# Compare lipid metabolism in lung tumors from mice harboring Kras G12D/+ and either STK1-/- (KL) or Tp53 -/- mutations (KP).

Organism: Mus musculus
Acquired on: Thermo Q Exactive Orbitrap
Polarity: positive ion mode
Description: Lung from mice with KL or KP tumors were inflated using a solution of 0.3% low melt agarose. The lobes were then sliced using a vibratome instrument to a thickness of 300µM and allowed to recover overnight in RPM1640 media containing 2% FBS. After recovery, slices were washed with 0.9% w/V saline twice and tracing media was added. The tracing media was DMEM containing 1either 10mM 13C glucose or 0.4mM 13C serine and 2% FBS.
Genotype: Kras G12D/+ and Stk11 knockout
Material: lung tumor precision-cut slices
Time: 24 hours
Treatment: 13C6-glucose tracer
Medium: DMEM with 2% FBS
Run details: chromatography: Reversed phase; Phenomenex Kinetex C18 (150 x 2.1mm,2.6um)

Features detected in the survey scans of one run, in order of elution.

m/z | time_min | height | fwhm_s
1516.206 | 12.45 | 1.5e6 | 16
790.535 | 12.46 | 3.8e6 | 7
1512.181 | 12.46 | 1.5e6 | 4
592.492 | 12.46 | 1.5e6 | 4
1468.113 | 12.46 | 1.3e6 | 9
740.557 | 12.47 | 6.2e6 | 12
1512.094 | 12.47 | 5.0e6 | 4
1446.181 | 12.47 | 3.4e6 | 6
1338.870 | 12.47 | 2.9e6 | 12
603.535 | 12.47 | 2.6e6 | 6
756.591 | 12.47 | 1.8e6 | 6
785.611 | 12.47 | 1.5e6 | 10
584.515 | 12.47 | 1.4e6 | 8
1542.218 | 12.47 | 1.2e6 | 5
818.569 | 12.47 | 1.1e6 | 6
860.616 | 12.48 | 2.7e6 | 8
1527.221 | 12.48 | 2.5e6 | 5
1442.096 | 12.48 | 1.9e6 | 7
547.472 | 12.49 | 8.6e6 | 8
1462.121 | 12.49 | 4.7e6 | 5
1444.071 | 12.49 | 2.0e6 | 5
1518.216 | 12.49 | 1.8e6 | 6
1450.122 | 12.49 | 1.7e6 | 8
759.604 | 12.49 | 1.4e6 | 5
568.492 | 12.49 | 1.2e6 | 4
1504.126 | 12.49 | 1.2e6 | 5
591.539 | 12.49 | 1.1e6 | 6
738.543 | 12.50 | 1.2e7 | 7
585.519 | 12.50 | 1.1e7 | 7
1533.193 | 12.50 | 5.7e6 | 8
748.567 | 12.50 | 5.7e6 | 6
728.559 | 12.50 | 4.9e6 | 7
1337.867 | 12.50 | 3.4e6 | 12
783.605 | 12.50 | 2.7e6 | 10
1445.182 | 12.50 | 2.6e6 | 8
1394.094 | 12.50 | 2.2e6 | 4
778.570 | 12.50 | 2.1e6 | 5
1515.198 | 12.50 | 1.9e6 | 16
886.631 | 12.50 | 1.7e6 | 14
595.553 | 12.50 | 1.5e6 | 5
593.546 | 12.50 | 1.4e6 | 6
1520.224 | 12.50 | 1.3e6 | 5
582.509 | 12.51 | 1.2e7 | 7
550.482 | 12.51 | 8.7e6 | 6
739.653 | 12.51 | 2.8e6 | 7
688.568 | 12.51 | 2.2e6 | 3
597.559 | 12.51 | 1.5e6 | 4
690.575 | 12.51 | 1.4e6 | 3
1447.129 | 12.51 | 1.3e6 | 10
767.538 | 12.51 | 1.1e6 | 7
1396.109 | 12.51 | 3.2e6 | 5
1554.187 | 12.51 | 2.9e6 | 6
714.545 | 12.51 | 2.0e6 | 4
751.693 | 12.51 | 1.8e6 | 6
760.655 | 12.51 | 1.5e6 | 5
558.509 | 12.51 | 1.4e6 | 4
686.561 | 12.51 | 1.4e6 | 6
741.526 | 12.51 | 1.3e6 | 7
1459.169 | 12.51 | 1.3e6 | 6
639.498 | 12.51 | 1.1e6 | 7
642.508 | 12.51 | 1.1e6 | 4
1454.149 | 12.52 | 1.1e7 | 9
659.534 | 12.52 | 8.7e6 | 7
656.525 | 12.52 | 8.2e6 | 6
1480.164 | 12.52 | 7.4e6 | 14
1556.198 | 12.52 | 4.7e6 | 6
1448.189 | 12.52 | 4.4e6 | 7
741.561 | 12.52 | 2.6e6 | 10
1529.233 | 12.52 | 1.5e6 | 7
742.572 | 12.53 | 1.0e7 | 7
839.626 | 12.53 | 1.0e7 | 6
737.646 | 12.53 | 7.5e6 | 6
747.681 | 12.53 | 3.6e6 | 6
743.667 | 12.53 | 3.4e6 | 6
1444.112 | 12.53 | 2.7e6 | 6
1446.126 | 12.53 | 2.1e6 | 10
758.603 | 12.53 | 1.5e6 | 10
771.637 | 12.53 | 1.1e6 | 5
1503.156 | 12.53 | 1.0e6 | 5
726.611 | 12.54 | 9.0e6 | 6
829.678 | 12.54 | 5.5e6 | 7
782.604 | 12.54 | 4.8e6 | 8
745.672 | 12.54 | 3.8e6 | 6
741.660 | 12.54 | 1.9e6 | 7
740.656 | 12.54 | 1.8e6 | 4
537.535 | 12.54 | 1.4e6 | 7
1499.214 | 12.55 | 3.3e6 | 5
1541.212 | 12.55 | 1.2e6 | 3
1494.184 | 12.56 | 1.9e6 | 5
764.676 | 12.56 | 1.8e6 | 10
778.626 | 12.56 | 1.8e6 | 6
808.775 | 12.56 | 1.1e6 | 10
730.540 | 12.57 | 7.7e6 | 6
777.610 | 12.57 | 6.9e6 | 6
797.579 | 12.57 | 6.1e6 | 5
970.719 | 12.57 | 2.7e6 | 6
1458.167 | 12.57 | 2.1e6 | 7
1462.161 | 12.57 | 1.9e6 | 7
1485.185 | 12.57 | 1.2e6 | 6
678.544 | 12.58 | 7.0e6 | 6
1465.178 | 12.58 | 5.9e6 | 7
1422.126 | 12.58 | 5.0e6 | 5
767.686 | 12.58 | 3.4e6 | 10
764.559 | 12.58 | 2.8e6 | 9
1512.136 | 12.58 | 1.9e6 | 10
1420.111 | 12.58 | 1.7e6 | 5
681.553 | 12.58 | 1.4e6 | 6
550.628 | 12.58 | 8.7e6 | 12
872.761 | 12.58 | 6.2e6 | 13
778.575 | 12.58 | 4.2e6 | 5
684.203 | 12.58 | 1.9e6 | 5
1514.194 | 12.58 | 1.7e6 | 14
1497.106 | 12.58 | 1.5e6 | 5
714.584 | 12.58 | 1.2e6 | 4
956.806 | 12.58 | 1.1e6 | 7
827.780 | 12.58 | 1.1e6 | 9
821.624 | 12.59 | 5.0e6 | 6
615.498 | 12.59 | 4.4e6 | 4
1470.085 | 12.59 | 2.2e6 | 6
597.488 | 12.59 | 1.9e6 | 5
1464.173 | 12.60 | 6.6e6 | 8
1404.080 | 12.60 | 4.8e6 | 4
904.815 | 12.60 | 2.0e6 | 17
618.508 | 12.61 | 3.7e6 | 5
1472.143 | 12.61 | 3.6e6 | 5
561.524 | 12.61 | 3.4e6 | 5
910.822 | 12.61 | 2.0e6 | 21
661.613 | 12.61 | 1.9e6 | 3
813.769 | 12.61 | 1.7e6 | 12
765.562 | 12.61 | 1.7e6 | 10
570.509 | 12.61 | 1.2e6 | 5
824.769 | 12.61 | 1.2e6 | 5
797.652 | 12.62 | 8.4e6 | 6
1454.095 | 12.62 | 8.0e6 | 4
1504.111 | 12.62 | 3.5e6 | 4
900.801 | 12.62 | 3.3e6 | 19
575.541 | 12.62 | 2.9e6 | 4
1436.104 | 12.62 | 2.1e6 | 4
689.514 | 12.62 | 1.8e6 | 5
1540.205 | 12.62 | 1.7e6 | 4
600.497 | 12.62 | 1.6e6 | 5
890.817 | 12.62 | 1.5e6 | 13
535.472 | 12.62 | 1.5e6 | 6
1426.065 | 12.62 | 1.2e6 | 5
549.488 | 12.62 | 1.1e6 | 9
1466.187 | 12.63 | 9.0e6 | 6
540.503 | 12.63 | 4.8e6 | 4
906.791 | 12.63 | 4.1e6 | 19
551.632 | 12.63 | 4.0e6 | 12
903.811 | 12.63 | 3.9e6 | 16
756.637 | 12.63 | 3.1e6 | 6
1448.142 | 12.63 | 3.1e6 | 5
594.508 | 12.63 | 2.2e6 | 8
1521.107 | 12.63 | 1.2e6 | 5
1564.165 | 12.63 | 1.1e6 | 12
808.620 | 12.63 | 1.0e6 | 10
576.497 | 12.64 | 1.1e7 | 6
1492.204 | 12.64 | 6.3e6 | 5
1498.158 | 12.64 | 3.8e6 | 5
591.498 | 12.64 | 2.3e6 | 7
692.524 | 12.64 | 2.3e6 | 5
1490.189 | 12.64 | 1.9e6 | 6
791.562 | 12.64 | 1.7e6 | 17
757.555 | 12.64 | 1.1e6 | 10
905.818 | 12.64 | 1.1e6 | 10
573.487 | 12.65 | 1.0e7 | 6
758.647 | 12.65 | 2.4e6 | 6
690.543 | 12.65 | 1.6e6 | 16
979.851 | 12.65 | 1.3e6 | 16
990.745 | 12.65 | 1.1e6 | 4
848.616 | 12.65 | 3.8e6 | 6
901.805 | 12.65 | 2.3e6 | 18
510.524 | 12.65 | 1.6e6 | 5
754.634 | 12.65 | 1.4e6 | 12
1522.113 | 12.65 | 1.4e6 | 6
1565.169 | 12.65 | 1.3e6 | 9
732.590 | 12.66 | 1.1e7 | 13
863.635 | 12.66 | 3.4e6 | 17
577.501 | 12.66 | 3.1e6 | 7
1457.111 | 12.66 | 2.2e6 | 8
1478.094 | 12.66 | 2.1e6 | 5
1542.219 | 12.66 | 2.0e6 | 5
674.512 | 12.66 | 1.5e6 | 8
846.637 | 12.66 | 1.0e6 | 9
1342.927 | 12.67 | 4.2e6 | 3
1500.170 | 12.67 | 2.1e6 | 11
703.574 | 12.67 | 2.0e6 | 13
563.540 | 12.67 | 1.9e6 | 6
953.827 | 12.67 | 1.6e6 | 19
1495.217 | 12.67 | 1.5e6 | 6
873.764 | 12.67 | 1.5e6 | 17
1608.227 | 12.67 | 1.3e6 | 4
1546.118 | 12.67 | 1.3e6 | 7
1108.773 | 12.67 | 1.2e6 | 4
947.789 | 12.68 | 7.8e6 | 16
707.568 | 12.68 | 6.8e6 | 5
835.668 | 12.68 | 4.5e6 | 5
1522.159 | 12.68 | 2.0e6 | 3
598.540 | 12.68 | 1.1e6 | 9
798.540 | 12.69 | 2.9e6 | 4
